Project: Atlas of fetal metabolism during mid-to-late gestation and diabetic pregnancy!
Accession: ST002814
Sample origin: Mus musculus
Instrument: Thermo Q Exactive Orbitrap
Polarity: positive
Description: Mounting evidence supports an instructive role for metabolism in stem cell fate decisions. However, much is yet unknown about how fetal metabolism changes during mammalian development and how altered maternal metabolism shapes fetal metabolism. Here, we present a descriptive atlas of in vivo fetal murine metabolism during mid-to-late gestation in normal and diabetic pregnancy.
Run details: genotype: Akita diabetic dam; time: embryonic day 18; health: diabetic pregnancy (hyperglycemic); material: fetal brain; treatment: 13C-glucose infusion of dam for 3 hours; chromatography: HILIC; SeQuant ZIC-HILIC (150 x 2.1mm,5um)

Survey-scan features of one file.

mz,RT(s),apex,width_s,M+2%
617.823,544,9.9e4,38,-
285.120,544,9.0e4,22,-
181.071,544,8.3e4,12,-
122.081,544,8.1e4,483,-
270.064,544,8.0e4,19,-
543.074,544,7.7e4,15,-
132.102,544,6.7e4,97,-
706.226,544,6.2e4,28,-
502.944,544,5.9e4,12,-
379.936,544,5.6e4,19,-
706.369,544,5.1e4,19,-
198.128,544,4.9e4,15,-
299.970,544,4.9e4,25,-
198.088,544,4.3e4,15,-
198.171,544,4.0e4,12,-
216.063,544,3.9e4,19,-
600.921,544,3.8e4,12,-
198.090,544,3.6e4,12,-
304.079,544,3.3e4,19,-
166.086,544,3.2e4,37,-
240.003,544,3.0e4,12,-
142.086,544,2.9e4,221,-
293.097,544,2.8e4,28,-
137.014,544,2.6e4,15,-
176.092,544,2.5e4,118,-
301.070,544,2.5e4,22,-
284.133,544,2.5e4,28,-
349.073,544,2.4e4,53,-
150.058,544,2.2e4,31,-
408.076,544,2.1e4,15,-
246.133,544,2.1e4,155,-
145.049,544,1.6e4,22,-
89.071,544,1.5e4,66,-
389.131,547,1.9e5,19,-
190.107,547,1.8e5,321,-
617.948,547,1.4e5,38,-
588.086,547,1.3e5,15,-
618.073,547,1.2e5,35,-
618.199,547,1.2e5,28,-
212.105,547,1.1e5,56,-
205.082,547,1.1e5,19,-
213.094,547,9.5e4,134,-
98.985,547,8.3e4,19,-
459.902,547,7.7e4,15,-
282.100,547,5.7e4,28,-
109.029,547,5.1e4,15,-
207.005,547,4.9e4,15,-
228.123,547,4.8e4,38,-
705.939,547,4.5e4,31,-
212.112,547,4.4e4,50,-
116.011,547,4.2e4,19,-
261.985,547,3.6e4,22,-
112.051,547,3.5e4,25,-
203.023,547,3.5e4,22,-
457.925,547,3.3e4,19,-
405.065,547,3.2e4,19,-
549.399,547,3.0e4,37,-
140.011,547,3.0e4,15,-
168.069,547,2.5e4,114,-
212.122,547,2.4e4,113,-
333.086,547,2.4e4,41,-
260.044,547,2.0e4,19,-
285.093,547,2.0e4,19,-
199.094,547,1.6e4,12,-
287.033,547,1.6e4,13,-
470.143,547,1.4e4,28,-
212.062,550,1.3e5,113,-
212.013,550,1.3e5,22,-
617.697,550,5.9e4,22,-
706.082,550,5.6e4,28,-
256.927,550,5.6e4,25,-
336.894,550,5.2e4,19,-
184.097,550,5.0e4,19,-
414.884,550,4.8e4,22,-
225.016,550,4.5e4,19,-
202.977,550,4.2e4,22,-
198.076,550,4.1e4,16,-
545.043,550,3.8e4,16,-
246.036,550,3.6e4,19,-
562.154,550,3.6e4,19,-
249.046,550,3.6e4,22,-
198.022,550,3.4e4,15,-
706.512,550,3.1e4,35,-
304.059,550,3.0e4,22,-
686.062,550,2.9e4,13,-
353.920,550,2.8e4,19,-
308.034,550,2.6e4,50,-
161.128,550,2.6e4,25,-
424.038,550,2.5e4,45,-
416.860,550,2.4e4,16,-
289.038,550,2.4e4,16,-
307.949,550,2.3e4,28,-
398.993,550,2.3e4,22,-
618.574,550,2.3e4,38,-
276.074,550,2.0e4,28,-
496.970,550,1.7e4,19,-
301.016,550,1.7e4,16,-
93.065,550,1.7e4,25,-
273.954,550,1.6e4,16,-
120.966,550,1.5e4,28,-
337.115,550,1.5e4,16,-
117.066,550,1.3e4,44,-
115.112,550,1.2e4,53,-
283.019,553,2.1e5,25,9
212.084,553,1.6e5,131,-
131.118,553,1.2e5,22,-
74.097,553,6.2e4,28,-
432.066,553,5.6e4,16,-
353.133,553,5.2e4,16,-
176.961,553,4.7e4,31,-
336.068,553,4.0e4,22,-
469.049,553,3.2e4,16,-
707.096,553,2.6e4,13,-
152.071,553,2.0e4,25,-
286.028,553,1.9e4,13,-
218.125,553,1.9e4,13,-
512.948,553,1.9e4,22,-
219.005,557,1.3e5,16,-
308.075,557,1.0e5,19,-
237.016,557,8.0e4,19,-
291.047,557,7.6e4,16,-
264.047,557,6.3e4,22,-
267.057,557,5.7e4,22,-
290.063,557,4.3e4,16,-
618.449,557,3.8e4,41,-
212.117,557,3.6e4,35,-
276.047,557,3.4e4,16,-
133.125,557,3.0e4,19,-
298.993,557,2.7e4,19,-
278.909,557,2.7e4,22,-
358.875,557,2.7e4,19,-
277.050,557,2.4e4,13,-
255.026,557,2.2e4,13,-
221.012,557,2.0e4,16,-
265.050,557,2.0e4,13,-
193.988,557,1.7e4,26,-
430.861,557,1.6e4,16,-
207.124,557,1.5e4,103,-
313.029,560,1.0e5,16,-
303.047,560,5.8e4,19,-
231.011,560,5.2e4,22,-
321.057,560,3.5e4,16,-
347.167,560,2.2e4,13,-
198.943,560,1.8e4,16,-
261.121,560,1.5e4,19,-
337.171,563,1.4e5,19,19
309.165,563,7.9e4,26,-
226.055,563,6.8e4,31,-
343.191,563,5.0e4,16,-
212.138,563,4.6e4,29,-
665.038,563,3.2e4,23,-
212.070,563,3.1e4,66,-
346.124,563,3.0e4,23,-
240.925,563,2.8e4,19,-
315.185,563,2.4e4,19,-
332.053,563,1.8e4,13,-
765.204,563,1.8e4,16,-
340.181,563,1.7e4,13,-
365.206,563,1.3e4,245,-
168.123,563,1.1e4,22,-
292.133,566,1.1e5,16,-
684.255,566,8.0e4,23,-
587.098,566,6.4e4,16,-
293.136,566,5.9e4,16,-
104.098,566,4.9e4,20,-
590.108,566,3.9e4,16,-
205.118,566,3.8e4,19,-
589.043,566,3.7e4,16,-
502.986,566,2.8e4,20,-
319.161,566,2.0e4,13,-
333.058,566,1.5e4,33,-
104.118,569,2.0e5,13,-
104.103,569,1.6e5,16,-
104.081,569,9.8e4,16,-
104.093,569,7.0e4,23,-
104.101,569,6.5e4,17,-
104.113,569,4.9e4,23,-
104.122,569,4.7e4,30,-
725.925,569,4.5e4,16,-
104.116,569,4.4e4,27,-
212.075,569,4.0e4,26,-
605.979,569,3.9e4,16,-
649.021,569,3.1e4,13,-
681.068,569,2.7e4,35,-
993.705,569,2.7e4,53,-
680.924,569,1.6e4,16,-
316.161,569,1.0e4,23,-
84.081,569,1.0e4,17,-
710.077,573,2.3e5,52,-
529.969,573,1.7e5,23,19
525.029,573,1.2e5,23,-
529.986,573,7.4e4,20,-
627.948,573,5.8e4,27,-
546.998,573,4.4e4,23,-
289.114,573,1.9e4,38,-
681.212,573,1.8e4,39,-
97.028,573,1.5e4,13,-
567.969,573,1.5e4,17,-
279.101,573,1.0e4,17,-
104.111,576,2.0e5,23,-
621.193,576,1.8e5,40,-
319.113,576,1.0e5,16,-
104.080,576,8.0e4,13,-
327.596,576,7.4e4,20,-
621.068,576,6.7e4,36,-
104.112,576,6.6e4,33,-
827.922,576,6.2e4,52,-
104.114,576,6.1e4,20,-
386.046,576,5.9e4,20,-
104.092,576,4.8e4,26,-
152.056,576,4.3e4,20,-
274.014,576,4.1e4,20,-
871.060,576,3.2e4,13,-
386.231,576,3.2e4,16,-
586.975,576,2.9e4,23,-
176.038,576,2.7e4,13,-
538.083,576,2.6e4,13,-
148.097,576,2.6e4,46,-
596.312,576,2.3e4,52,-
993.905,576,2.0e4,46,-
551.953,576,1.9e4,36,-
104.079,579,1.9e5,27,-
621.569,579,1.5e5,56,-
709.648,579,1.0e5,43,-
260.053,579,8.4e4,23,-
621.819,579,5.8e4,36,-
768.032,579,4.6e4,17,-
484.276,579,2.7e4,20,-
364.100,579,2.3e4,32,-
993.305,579,2.2e4,56,-
750.068,579,2.1e4,13,-
621.444,582,2.1e5,43,-
283.018,582,2.1e5,26,10
710.220,582,1.9e5,39,-
104.095,582,1.4e5,23,-
710.364,582,1.3e5,33,-
265.111,582,1.1e5,36,-
281.073,582,8.2e4,23,-
284.083,582,7.7e4,17,-
521.066,582,7.2e4,17,-
828.423,582,5.6e4,43,-
207.005,582,4.5e4,17,-
744.082,582,4.4e4,23,-
267.057,582,4.3e4,20,-
127.039,582,4.1e4,17,-
244.029,582,3.7e4,20,-
322.089,582,3.3e4,17,-
228.026,582,2.6e4,17,-
221.149,582,2.5e4,23,-
472.124,582,2.5e4,13,-
286.028,582,2.0e4,17,-
298.993,582,1.9e4,20,-
231.036,582,1.8e4,13,-
525.083,582,1.5e4,20,-
709.791,586,1.9e5,49,-
273.147,586,1.8e5,26,-
375.114,586,1.4e5,20,-
503.103,586,5.3e4,17,-
262.139,586,5.2e4,23,-
277.102,586,4.8e4,16,-
300.191,586,3.8e4,33,-
621.945,586,3.7e4,49,-
827.754,586,3.1e4,26,-
228.196,586,2.9e4,486,-
462.193,586,2.9e4,36,-
360.149,586,2.7e4,23,-
993.506,586,2.3e4,56,-
304.079,586,1.7e4,17,-
175.120,586,1.3e4,23,-
488.163,589,1.3e5,20,-
565.127,589,1.1e5,17,-
587.109,589,8.7e4,17,-
828.089,589,7.8e4,52,-
290.145,589,7.2e4,20,-
710.507,589,6.7e4,52,-
88.039,589,6.6e4,13,-
104.137,589,5.5e4,36,-
812.092,589,5.4e4,17,-
276.155,589,4.5e4,23,-
668.154,589,3.6e4,13,-
241.081,589,3.6e4,16,-
305.168,589,3.0e4,13,-
145.097,589,2.9e4,43,-
834.067,589,2.6e4,13,-
320.109,589,2.5e4,43,-
304.161,589,2.4e4,26,-
679.205,589,1.9e4,13,-
454.161,589,1.6e4,20,-
174.128,589,1.4e4,257,-
336.140,592,2.0e5,20,-
287.087,592,2.0e5,20,-
647.144,592,1.8e5,16,-
70.129,592,1.7e5,10,-
516.185,592,1.2e5,20,-
547.164,592,1.1e5,20,-
380.129,592,1.1e5,20,-
612.180,592,1.0e5,20,-
322.124,592,9.4e4,17,-
446.116,592,8.7e4,20,-
212.126,592,7.8e4,16,-
158.044,592,6.4e4,20,-
424.155,592,6.0e4,20,-
212.132,592,4.3e4,53,-
269.076,592,4.2e4,17,-
76.274,592,3.1e4,16,-
451.166,592,3.0e4,20,-
384.070,592,3.0e4,16,-
206.152,592,2.8e4,30,-
368.094,592,2.6e4,20,-
117.102,592,2.4e4,30,-
363.150,592,2.3e4,13,-
569.146,592,2.3e4,16,-
404.025,596,1.2e5,23,-
349.061,596,4.5e4,20,-
539.170,596,3.9e4,26,-
187.000,596,3.8e4,26,-
394.145,596,3.2e4,23,-
425.044,596,1.8e4,20,-
257.169,596,1.4e4,120,-
217.082,596,1.1e4,19,-
200.184,596,1.1e4,142,-
147.113,599,1.0e5,39,-
265.056,599,6.6e4,36,-
617.156,599,4.1e4,26,-
447.038,599,3.5e4,20,-
204.027,599,1.9e4,23,-
645.130,599,1.5e4,13,-
244.190,599,1.3e4,440,-
291.082,602,1.1e5,20,-
290.098,602,9.8e4,26,-
192.050,602,8.6e4,20,-
313.064,602,3.6e4,20,-
204.147,602,2.8e4,23,-
203.183,602,2.2e4,156,-
203.140,602,1.8e4,16,-
340.080,602,1.4e4,13,-
538.167,605,1.8e5,26,-
212.176,605,8.4e4,70,-
330.072,605,3.8e4,99,-
746.097,605,3.3e4,20,-
554.141,605,2.3e4,23,-
189.135,605,1.7e4,36,-
203.226,605,1.3e4,13,-
176.103,605,1.1e4,54,-
238.038,609,1.5e5,16,-
276.195,609,8.6e4,530,-
301.152,609,6.1e4,26,-
537.098,609,3.4e4,20,-
333.086,609,1.4e4,23,-
206.175,609,1.2e4,132,-
111.117,609,1.2e4,103,-
240.171,609,1.0e4,16,-
173.117,609,9.8e3,133,-
122.060,609,9.4e3,136,-
462.146,609,8.5e3,30,-
220.003,609,8.4e3,36,-
309.165,612,2.2e5,20,-
308.082,612,9.3e4,16,-
355.018,612,7.3e4,16,-
669.078,612,3.8e4,20,66
146.165,612,3.2e4,20,-
372.045,612,2.9e4,23,-
824.246,612,2.9e4,16,-
173.092,612,1.1e4,277,-
326.057,612,1.1e4,16,-
129.127,612,1.1e4,110,-
439.210,612,9.8e3,16,-
104.083,612,9.1e3,26,-
250.051,615,1.1e5,23,-
212.129,615,1.0e5,47,-
212.011,615,1.0e5,23,-
188.116,615,9.2e4,17,-
590.089,615,9.1e4,20,-
375.223,615,9.0e4,17,-
277.103,615,7.6e4,20,-
651.110,615,6.7e4,23,-
399.144,615,5.6e4,30,-
382.200,615,4.6e4,26,-
657.124,615,4.5e4,23,-
613.106,615,4.1e4,16,-
519.178,615,3.9e4,26,-
70.571,615,3.0e4,16,-
257.149,615,2.4e4,72,-
749.081,615,2.3e4,23,-
612.126,615,2.0e4,20,-
115.076,615,1.4e4,128,-
104.043,615,1.4e4,92,-
423.182,615,1.2e4,44,-
377.000,615,1.2e4,16,-
153.091,615,1.1e4,159,-
308.152,615,1.1e4,37,-
218.150,615,1.1e4,37,-
171.088,615,1.0e4,27,-
274.176,615,1.0e4,16,-
235.117,615,1.0e4,126,-
215.102,615,1.0e4,57,-
100.112,619,1.9e5,37,-
342.201,619,2.8e4,67,-
556.137,619,2.4e4,13,-
316.161,619,2.0e4,57,-
